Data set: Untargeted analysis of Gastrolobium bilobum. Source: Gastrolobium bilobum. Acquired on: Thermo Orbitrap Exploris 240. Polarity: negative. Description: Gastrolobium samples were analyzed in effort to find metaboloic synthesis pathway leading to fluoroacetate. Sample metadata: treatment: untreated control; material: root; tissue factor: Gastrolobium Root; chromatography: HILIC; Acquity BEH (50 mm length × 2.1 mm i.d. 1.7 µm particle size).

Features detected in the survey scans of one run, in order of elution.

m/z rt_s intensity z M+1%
141.868 23 9.0e4 - -
489.104 23 5.9e4 - -
157.872 23 4.9e4 - -
506.094 23 1.2e5 1 24
129.976 23 9.3e4 - -
227.055 23 7.3e4 - -
143.865 23 6.3e4 - -
140.035 23 6.1e4 - -
188.861 23 6.1e4 - -
390.871 23 5.0e4 - -
155.035 23 4.5e4 - -
132.868 23 2.4e5 - -
129.019 23 1.0e5 - -
163.040 23 7.7e4 - -
185.866 23 1.4e5 - -
136.863 23 9.2e4 - -
199.981 23 5.3e4 - -
280.031 23 5.0e4 - -
225.978 23 4.6e4 - -
289.033 23 1.1e5 - -
257.819 24 4.5e5 - -
259.816 24 1.3e5 - -
287.088 24 1.0e5 - -
366.857 24 7.4e4 - -
373.937 24 5.4e4 - -
255.822 24 3.7e5 - -
186.898 24 2.3e5 - -
297.869 24 1.3e5 - -
199.805 24 1.1e5 - -
299.866 24 1.1e5 - -
194.856 24 7.2e4 - -
381.887 24 6.2e4 - -
301.863 24 4.6e4 - -
124.984 24 4.9e5 - -
304.078 24 3.6e5 - -
212.885 24 3.3e5 - -
400.956 24 2.2e5 - -
197.808 24 1.9e5 - -
261.893 24 1.6e5 - -
168.887 24 1.5e5 - -
339.945 24 1.0e5 - -
337.961 24 7.6e4 - -
188.895 24 7.2e4 - -
122.894 24 4.3e4 - -
292.896 24 1.2e5 - -
406.975 24 1.1e5 1 42
402.957 24 9.2e4 - -
481.054 24 8.2e4 - -
323.001 24 6.1e4 - -
222.830 24 3.4e5 - -
465.080 24 1.4e5 1 25
220.038 24 9.5e4 - -
361.974 24 6.7e4 - -
284.041 24 5.1e5 - -
208.032 24 4.2e5 - -
320.971 24 3.0e5 1 26
305.081 24 1.1e5 - -
253.843 24 7.7e4 - -
249.153 24 7.6e4 - -
303.968 24 6.5e4 - -
352.992 24 4.9e4 - -
321.997 24 4.9e5 - -
224.827 24 3.1e5 - -
342.094 24 2.2e5 - -
176.048 24 1.8e5 - -
391.001 24 1.6e5 - -
463.143 24 1.4e5 - -
226.824 24 1.2e5 - -
251.846 25 4.9e5 - -
372.929 25 1.1e5 - -
394.172 25 9.9e4 - -
60.475 25 9.9e4 - -
399.948 25 2.8e5 - -
149.914 25 2.2e5 - -
193.911 25 1.8e5 - -
260.897 25 1.6e5 - -
121.029 25 1.3e5 - -
146.970 25 8.1e4 - -
425.966 25 7.0e4 - -
303.887 25 5.0e5 - -
186.906 25 2.0e5 - -
161.885 25 1.6e5 - -
316.910 25 1.1e5 - -
93.008 25 4.9e5 - -
159.887 25 2.3e5 - -
278.865 25 2.1e5 - -
243.883 25 1.8e5 - -
201.906 25 9.6e4 - -
348.869 25 7.1e4 - -
153.019 25 6.0e4 - -
286.897 25 4.0e5 - -
337.879 25 2.0e5 - -
227.056 25 1.5e5 - -
103.921 25 1.5e5 - -
159.919 25 1.4e5 - -
269.906 25 1.2e5 - -
338.875 25 1.1e5 - -
264.945 25 5.4e4 - -
247.899 25 1.7e5 - -
188.904 25 1.2e5 - -
290.070 25 1.2e5 - -
184.032 25 1.0e5 - -
211.921 25 9.0e4 - -
103.919 25 8.7e4 - -
283.989 25 7.2e4 - -
261.875 25 1.1e5 - -
233.878 25 1.0e5 - -
60.475 25 8.8e4 - -
399.830 25 8.0e4 - -
246.927 26 1.2e5 - -
206.910 26 1.0e5 - -
202.929 26 6.2e4 - -
214.875 26 5.0e4 - -
147.963 26 4.6e4 - -
63.993 26 4.0e5 - -
62.985 26 2.2e5 - -
197.907 26 1.1e5 - -
226.869 26 8.8e4 - -
242.907 26 8.0e4 - -
411.119 26 6.5e4 - -
304.087 26 5.3e5 - -
249.892 26 3.9e5 - -
224.871 26 1.5e5 - -
316.932 26 9.4e4 - -
163.929 26 8.2e4 - -
180.888 26 4.5e4 - -
396.151 26 1.8e5 - -
203.031 26 1.4e5 - -
389.064 26 2.2e5 - -
227.060 26 1.1e5 - -
236.953 26 8.9e4 - -
252.916 26 7.7e4 - -
201.077 26 6.4e4 - -
207.906 27 9.5e4 - -
333.899 27 9.0e4 - -
87.009 27 8.1e4 - -
310.860 27 6.9e4 - -
288.911 27 3.0e5 - -
91.008 27 2.9e5 - -
231.883 27 8.3e4 - -
236.005 27 7.8e4 - -
334.884 27 2.2e5 - -
177.908 27 1.1e5 - -
91.010 27 9.5e4 - -
134.865 27 5.2e4 - -
148.970 27 1.0e5 - -
212.911 27 1.0e5 - -
373.809 27 8.7e4 - -
202.074 27 7.9e4 - -
248.902 27 7.4e4 - -
209.949 27 1.1e5 - -
352.992 27 9.2e4 - -
204.085 27 8.7e4 - -
448.182 27 6.7e4 - -
241.886 27 2.5e5 - -
281.042 27 1.9e5 - -
227.054 27 1.1e5 - -
132.868 27 6.8e4 - -
263.917 27 6.5e4 - -
466.099 27 5.9e4 - -
91.007 27 3.1e5 - -
218.046 27 7.3e4 - -
258.902 28 1.7e5 - -
237.886 28 1.3e5 - -
283.903 28 5.7e4 - -
474.041 28 5.5e4 - -
360.916 28 5.4e4 - -
362.073 28 2.7e5 - -
332.895 28 1.5e5 - -
236.830 28 7.8e4 - -
247.917 28 2.9e5 - -
313.935 28 1.0e5 - -
226.870 28 8.0e4 - -
187.061 28 6.3e4 - -
385.848 28 1.7e5 - -
266.912 28 1.5e5 - -
369.872 28 7.6e4 - -
228.905 28 7.5e4 - -
348.869 28 5.0e4 - -
259.878 28 2.6e5 - -
428.845 28 7.8e4 - -
246.895 28 3.9e5 - -
319.889 28 1.2e5 - -
344.979 28 9.8e4 - -
60.975 28 6.3e4 - -
226.909 29 1.5e5 - -
135.895 29 8.4e4 - -
242.907 29 7.8e4 - -
219.919 29 6.9e4 - -
273.883 29 3.3e5 - -
249.922 29 2.2e5 - -
163.912 29 1.0e5 - -
147.963 29 5.6e4 - -
282.902 29 3.9e5 - -
382.840 29 2.2e5 - -
115.921 29 1.6e5 - -
93.021 29 1.3e5 - -
244.904 29 9.6e4 - -
225.870 29 9.5e4 - -
435.188 29 6.4e4 - -
